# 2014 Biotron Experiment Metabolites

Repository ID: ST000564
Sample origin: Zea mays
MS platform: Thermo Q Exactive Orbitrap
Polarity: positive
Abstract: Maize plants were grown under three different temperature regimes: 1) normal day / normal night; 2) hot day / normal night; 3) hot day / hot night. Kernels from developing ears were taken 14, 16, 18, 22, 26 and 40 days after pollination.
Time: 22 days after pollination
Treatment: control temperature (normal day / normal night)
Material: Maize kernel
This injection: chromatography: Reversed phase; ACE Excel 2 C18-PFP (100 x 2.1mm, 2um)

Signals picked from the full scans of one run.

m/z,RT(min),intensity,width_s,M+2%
170.0463,0.66,4.6e5,3,-
169.9604,0.66,4.6e5,4,72
146.9443,0.66,4.5e5,3,61
83.5366,0.66,4.3e5,3,-
202.9803,0.66,3.6e5,4,-
119.0193,0.66,3.5e5,3,-
82.0145,0.66,3.0e5,3,-
216.0006,0.66,2.6e5,3,29
165.0246,0.66,2.3e5,3,-
173.0409,0.66,2.2e5,3,-
212.9360,0.66,2.1e5,4,-
263.9466,0.66,1.9e5,4,-
270.9549,0.66,1.9e5,3,-
239.9664,0.66,1.8e5,3,-
182.9621,0.66,1.6e5,2,-
156.9747,0.66,1.6e5,4,-
71.0300,0.66,1.6e5,4,-
283.9408,0.66,1.3e5,3,-
287.9596,0.66,1.3e5,2,-
165.0512,0.66,1.2e5,3,-
260.9248,0.66,1.2e5,3,-
268.9476,0.66,1.2e5,2,-
192.0620,0.66,1.1e5,3,-
157.0278,0.66,1.1e5,3,-
265.9301,0.66,1.1e5,2,-
161.0297,0.66,1.0e5,3,-
262.9234,0.66,9.8e4,2,-
222.9786,0.66,9.8e4,2,-
109.0056,0.66,8.6e4,3,-
106.9637,0.66,8.5e4,9,-
313.0711,0.66,8.4e4,2,-
391.2838,0.66,8.0e4,3,-
164.0406,0.66,1.3e6,3,13
187.0565,0.66,9.4e5,3,16
167.9634,0.66,8.7e5,3,-
286.9588,0.66,2.7e5,3,-
150.0248,0.66,2.5e5,3,-
257.9770,0.66,2.4e5,3,-
192.9770,0.66,2.3e5,3,-
160.0457,0.66,2.1e5,3,-
135.9563,0.66,1.9e5,3,-
194.9735,0.66,1.7e5,3,-
263.9332,0.66,1.2e5,2,-
188.0518,0.66,1.2e5,3,-
179.0039,0.66,1.2e5,3,-
185.0413,0.66,1.0e5,3,-
242.9143,0.66,1.0e5,2,-
70.9805,0.66,1.0e5,2,-
272.9419,0.66,9.9e4,3,-
224.9894,0.66,8.1e4,2,-
283.0260,0.66,8.1e4,2,-
116.9478,0.66,7.8e4,18,-
141.0512,0.66,7.8e4,3,-
100.0249,0.67,1.1e6,3,-
149.9529,0.67,1.1e6,4,-
216.9509,0.67,5.4e5,4,15
151.9499,0.67,5.4e5,4,83
70.0133,0.67,5.2e5,36,-
83.0382,0.67,3.2e5,3,-
140.9619,0.67,3.0e5,3,-
255.9385,0.67,3.0e5,3,-
170.0299,0.67,2.9e5,3,-
240.9307,0.67,2.8e5,4,-
281.9434,0.67,2.4e5,3,-
170.0410,0.67,2.3e5,4,-
232.9228,0.67,2.1e5,3,-
288.9550,0.67,1.9e5,3,-
197.0409,0.67,1.8e5,4,-
221.9816,0.67,1.8e5,3,-
273.9490,0.67,1.7e5,3,-
258.9278,0.67,1.7e5,3,-
265.0154,0.67,1.6e5,3,-
221.9308,0.67,1.5e5,3,-
240.9175,0.67,1.3e5,2,-
130.9329,0.67,1.3e5,3,-
237.9477,0.67,1.3e5,3,-
116.0018,0.67,1.2e5,4,-
165.0357,0.67,1.0e5,3,-
138.0553,0.67,9.6e4,12,-
258.9414,0.67,8.4e4,3,-
81.0151,0.67,8.3e4,23,-
192.0354,0.67,8.1e4,3,-
400.9383,0.67,7.7e4,2,-
84.9605,0.67,1.2e6,18,-
118.9431,0.67,1.1e6,24,-
148.9762,0.67,1.1e6,21,-
162.0076,0.67,7.1e5,30,-
130.9654,0.67,6.2e5,10,-
251.1599,0.67,4.1e5,3,-
126.9373,0.67,3.7e5,3,-
234.9614,0.67,3.7e5,3,-
164.9482,0.67,3.6e5,22,-
81.5213,0.67,3.2e5,2,-
158.9724,0.67,3.1e5,3,-
166.9864,0.67,2.9e5,5,-
217.9890,0.67,1.7e5,4,-
138.9916,0.67,1.5e5,5,-
214.9319,0.67,1.4e5,4,-
172.9425,0.67,1.2e5,4,-
181.9884,0.67,1.1e5,3,-
188.0404,0.67,1.0e5,4,-
250.9332,0.67,9.6e4,3,-
90.1050,0.67,9.2e4,3,-
86.0972,0.67,8.5e4,3,-
227.9443,0.67,8.2e4,3,-
117.9461,0.68,1.8e5,3,-
221.1498,0.68,1.7e5,3,-
157.0826,0.68,1.3e5,3,-
134.9581,0.68,9.4e4,23,-
163.0602,0.68,8.6e4,36,-
116.0711,0.68,7.4e5,3,-
148.1101,0.68,3.0e5,2,-
301.0739,0.68,1.8e5,1,-
84.0816,0.68,1.5e5,3,-
215.0878,0.69,7.6e5,2,-
158.0406,0.69,1.6e5,2,-
284.9342,0.69,1.3e5,1,-
350.8854,0.69,1.3e5,1,-
253.0439,0.70,3.7e5,2,-
231.0654,0.70,2.0e5,2,-
220.9309,0.70,1.4e5,2,-
236.9051,0.70,1.3e6,2,28
169.0950,0.70,4.9e5,3,-
304.8927,0.70,3.0e5,2,-
420.9667,0.70,2.1e5,2,-
168.9214,0.70,2.0e5,3,-
388.8543,0.70,1.9e5,2,-
337.0047,0.70,1.9e5,2,-
294.8672,0.70,1.4e5,2,-
269.0214,0.70,9.1e4,2,-
336.8436,0.71,5.8e5,3,-
404.8276,0.71,4.3e5,2,41
252.8828,0.71,4.2e5,3,-
352.8166,0.71,2.2e5,3,-
171.0531,0.71,2.0e5,3,-
282.1370,0.71,2.0e5,4,-
572.7512,0.71,1.6e5,2,-
472.8166,0.71,1.5e5,2,-
209.0090,0.71,1.4e5,2,-
268.8552,0.71,1.3e5,3,-
230.9053,0.71,1.1e5,2,-
504.9290,0.71,1.0e5,1,-
556.7770,0.71,9.4e4,2,-
436.9447,0.71,9.3e4,2,-
186.9319,0.71,8.9e4,3,-
164.0201,0.71,8.1e4,3,-
306.9859,0.71,1.0e6,2,25
390.9469,0.71,9.6e5,2,26
106.9512,0.71,5.5e5,3,-
374.9730,0.71,3.9e5,2,-
488.7903,0.71,3.2e5,2,49
98.0010,0.71,2.8e5,4,-
474.9086,0.71,2.6e5,2,-
558.8697,0.71,2.2e5,2,-
626.8589,0.71,1.6e5,2,-
504.7663,0.71,1.5e5,2,-
560.8671,0.71,1.3e5,2,-
338.8416,0.71,1.3e5,2,-
476.9070,0.71,8.5e4,2,-
778.6441,0.71,8.3e4,1,-
376.9711,0.71,8.1e4,2,-
202.9104,0.71,8.0e4,2,-
358.8342,0.72,1.4e6,2,25
526.7572,0.72,1.3e6,2,38
294.8431,0.72,6.5e5,2,-
258.8994,0.72,4.1e5,3,-
626.6930,0.72,3.8e5,2,-
610.7201,0.72,3.7e5,2,-
510.7833,0.72,3.1e5,2,-
426.8230,0.72,3.1e5,2,-
126.9212,0.72,3.0e5,3,-
546.7272,0.72,2.6e5,2,-
210.8824,0.72,2.5e5,2,-
420.8049,0.72,2.3e5,2,-
628.6902,0.72,2.2e5,2,-
342.8605,0.72,2.2e5,3,-
462.7667,0.72,2.2e5,2,-
642.8335,0.72,2.1e5,2,-
694.6821,0.72,1.9e5,2,-
612.7186,0.72,1.9e5,2,-
594.7459,0.72,1.2e5,2,-
644.8301,0.72,1.1e5,2,-
378.8052,0.72,9.8e4,2,-
712.6533,0.72,9.7e4,1,-
530.7535,0.72,9.7e4,2,-
86.9094,0.72,9.1e4,4,-
628.8549,0.72,7.9e4,1,-
202.0299,0.72,1.1e6,3,6
79.9905,0.72,2.7e5,4,-
84.9120,0.72,2.2e5,4,-
165.0735,0.72,1.8e5,3,-
710.6549,0.72,1.4e5,2,-
280.8186,0.72,1.2e5,3,-
696.6799,0.72,1.1e5,1,-
512.7823,0.72,1.1e5,2,-
548.6977,0.73,1.3e5,1,-
285.9915,0.73,1.1e5,3,-
296.8133,0.73,1.1e6,2,-
380.7747,0.73,6.1e5,2,-
231.9888,0.73,4.4e5,2,-
